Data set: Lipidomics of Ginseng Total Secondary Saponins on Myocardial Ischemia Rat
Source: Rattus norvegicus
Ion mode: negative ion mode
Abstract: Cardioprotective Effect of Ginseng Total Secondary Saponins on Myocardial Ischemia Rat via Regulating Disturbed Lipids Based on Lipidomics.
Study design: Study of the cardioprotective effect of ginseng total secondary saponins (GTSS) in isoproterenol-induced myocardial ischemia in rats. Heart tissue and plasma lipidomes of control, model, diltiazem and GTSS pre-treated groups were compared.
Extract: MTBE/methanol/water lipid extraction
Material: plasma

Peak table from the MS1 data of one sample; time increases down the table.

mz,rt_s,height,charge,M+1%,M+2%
857.208,794,6.5e3,3,237,-
462.831,794,6.0e3,-,-,-
857.396,794,6.0e3,1,80,-
858.060,794,5.7e3,3,85,-
857.281,794,5.5e3,1,84,53
858.979,794,5.3e3,2,85,-
858.926,794,5.1e3,-,-,-
858.160,794,4.8e3,3,158,-
858.298,794,4.6e3,-,-,-
858.317,794,3.8e3,-,-,-
857.120,794,3.2e3,3,226,-
834.650,794,2.8e3,-,-,-
859.468,794,2.4e3,-,-,-
858.770,795,1.3e4,-,-,-
857.895,795,1.0e4,2,66,-
858.010,795,9.9e3,2,73,-
858.542,795,9.4e3,1,42,-
858.797,795,8.9e3,-,-,-
857.908,795,8.8e3,2,59,-
858.489,795,8.4e3,3,100,-
857.952,795,8.1e3,3,85,-
857.262,795,7.9e3,-,-,-
871.682,795,7.7e3,-,-,-
858.350,795,7.3e3,2,99,-
857.965,795,7.3e3,2,80,-
857.406,795,7.3e3,2,113,-
857.234,795,7.0e3,1,56,-
857.418,795,7.0e3,2,92,-
857.994,795,6.9e3,3,82,-
858.034,795,6.8e3,3,80,-
857.383,795,6.7e3,2,147,-
858.070,795,6.5e3,3,106,-
858.094,795,6.2e3,3,100,-
857.192,795,6.1e3,3,229,-
858.328,795,5.8e3,2,103,-
858.081,795,5.4e3,3,96,-
762.514,795,5.3e3,-,-,-
857.368,795,5.2e3,-,-,-
858.388,795,5.2e3,2,119,-
857.344,795,5.2e3,-,-,-
857.332,795,5.0e3,-,-,-
857.146,795,4.9e3,3,218,-
858.238,795,4.9e3,3,237,-
859.008,795,4.6e3,-,-,-
857.163,795,3.9e3,-,-,-
858.255,795,3.8e3,1,77,-
857.103,795,3.2e3,3,245,-
856.931,795,2.6e3,-,-,-
901.702,796,8.2e3,-,-,-
797.655,796,7.8e3,-,-,-
857.982,796,5.8e3,3,83,-
857.299,796,4.7e3,-,-,-
856.983,796,4.1e3,3,111,-
859.029,796,3.6e3,2,134,-
951.676,796,3.1e3,-,-,-
915.617,797,7.0e3,-,-,-
858.025,797,5.6e3,3,97,-
857.592,798,1.2e4,-,-,-
859.397,798,4.2e3,-,-,-
968.226,799,1.3e4,1,87,63
859.636,799,7.1e3,-,-,-
967.635,799,6.0e3,-,-,-
1009.626,799,5.4e3,-,-,-
942.657,800,1.3e4,-,-,-
729.617,800,7.2e3,-,-,-
983.623,800,6.6e3,1,75,-
680.576,800,6.4e3,-,-,-
964.676,800,6.4e3,-,-,-
707.595,801,5.1e3,-,-,-
951.679,801,3.9e3,-,-,-
924.671,802,8.1e3,-,-,-
886.554,802,5.6e3,-,-,-
905.607,802,4.9e3,-,-,-
922.661,802,4.7e3,-,-,-
898.581,802,3.9e3,-,-,-
876.691,802,2.8e3,-,-,-
929.713,803,6.0e3,-,-,-
875.599,803,4.6e3,-,-,-
939.642,803,3.9e3,-,-,-
870.547,803,3.2e3,-,-,-
627.409,803,3.2e3,-,-,-
922.692,804,9.9e3,-,-,-
851.564,804,3.0e3,-,-,-
861.662,805,1.2e4,-,-,-
900.670,805,1.2e4,1,47,-
905.630,805,9.0e3,1,51,-
846.711,805,8.2e3,-,-,-
997.624,805,6.5e3,-,-,-
854.576,805,5.8e3,-,-,-
904.574,805,5.7e3,-,-,-
879.594,805,3.5e3,-,-,-
845.398,805,3.2e3,2,100,-
846.860,805,2.9e3,-,-,-
845.414,805,2.3e3,2,140,-
846.941,805,1.6e3,-,-,-
888.683,806,1.1e4,1,46,-
435.846,806,8.8e3,2,48,-
785.655,806,6.8e3,-,-,-
845.459,806,4.2e3,3,107,-
846.812,806,3.0e3,-,-,-
846.900,806,2.4e3,-,-,-
846.838,806,2.2e3,-,-,-
846.004,806,2.1e3,-,-,-
847.020,806,1.9e3,-,-,-
846.103,806,1.7e3,-,-,-
456.832,807,6.4e3,-,-,-
1049.639,807,6.0e3,-,-,-
791.491,807,4.7e3,-,-,-
897.636,807,3.2e3,-,-,-
845.951,807,2.6e3,-,-,-
845.253,807,2.0e3,-,-,-
684.615,808,1.1e4,1,49,-
893.605,808,6.9e3,-,-,-
920.625,808,6.4e3,-,-,-
952.674,808,6.4e3,-,-,-
971.623,808,6.2e3,-,-,-
652.589,809,7.2e3,-,-,-
942.687,809,7.1e3,1,45,-
922.580,809,4.3e3,-,-,-
895.601,809,4.0e3,-,-,-
913.719,809,2.6e3,-,-,-
964.703,810,9.8e3,1,66,-
910.661,810,8.9e3,-,-,-
505.333,810,2.0e3,-,-,-
849.640,810,1.9e3,-,-,-
600.390,811,5.5e3,-,-,-
829.559,811,4.1e3,-,-,-
868.690,811,3.1e3,-,-,-
894.546,811,2.9e3,-,-,-
756.593,812,7.9e3,-,-,-
758.608,812,7.5e3,-,-,-
855.660,812,4.5e3,-,-,-
956.657,812,2.7e3,-,-,-
847.696,813,8.0e3,-,-,-
953.694,814,1.2e4,1,57,-
985.639,814,7.3e3,-,-,-
1011.642,814,7.1e3,-,-,-
940.702,814,6.9e3,-,-,-
873.687,814,4.9e3,-,-,-
438.341,814,2.2e3,-,-,-
799.670,815,8.4e3,-,-,-
908.675,815,7.3e3,1,31,-
860.987,815,5.1e3,-,-,-
903.718,815,4.6e3,-,-,-
875.678,815,4.1e3,-,-,-
860.370,815,2.6e3,-,-,-
463.839,816,1.2e4,2,39,-
928.655,816,6.8e3,-,-,-
859.979,816,6.5e3,2,66,-
859.926,816,6.4e3,2,54,-
860.885,816,6.4e3,-,-,-
933.624,816,5.0e3,-,-,-
859.960,816,5.0e3,3,89,-
860.041,816,4.9e3,2,93,-
860.897,816,4.6e3,2,71,-
860.024,816,4.5e3,3,84,-
860.077,816,4.3e3,3,80,-
860.945,816,4.2e3,1,61,-
859.200,816,3.8e3,3,251,-
857.197,816,3.7e3,-,-,-
860.924,816,3.7e3,2,111,-
860.086,816,3.4e3,3,102,-
859.074,816,3.3e3,3,139,-
858.792,816,3.3e3,2,119,-
858.126,816,3.1e3,2,89,-
860.380,816,3.0e3,-,-,-
859.004,816,2.9e3,3,149,-
860.059,816,2.9e3,3,123,-
860.255,816,2.8e3,3,232,-
860.795,817,8.4e3,1,42,-
859.480,817,8.3e3,3,138,-
859.944,817,6.7e3,1,57,38
860.813,817,6.6e3,-,-,-
859.909,817,6.4e3,2,54,-
860.849,817,6.2e3,-,-,-
860.840,817,5.7e3,-,-,-
859.322,817,5.2e3,1,56,-
859.393,817,5.0e3,2,163,-
859.376,817,4.9e3,2,168,-
860.008,817,4.9e3,2,78,-
859.357,817,4.9e3,2,159,-
860.539,817,4.8e3,3,132,-
859.970,817,4.7e3,2,100,-
859.235,817,4.4e3,3,244,-
859.331,817,4.4e3,1,70,-
860.992,817,4.2e3,-,-,-
860.526,817,4.2e3,3,120,-
859.313,817,4.2e3,-,-,-
860.975,817,4.2e3,-,-,-
859.184,817,4.1e3,3,215,-
859.059,817,4.0e3,3,113,-
859.214,817,4.0e3,3,236,-
859.997,817,3.9e3,3,78,-
860.105,817,3.9e3,1,74,-
859.023,817,3.9e3,3,142,-
859.156,817,3.7e3,3,193,-
861.078,817,3.6e3,3,113,-
861.003,817,3.5e3,-,-,-
859.042,817,3.5e3,3,161,-
860.050,817,3.4e3,3,110,-
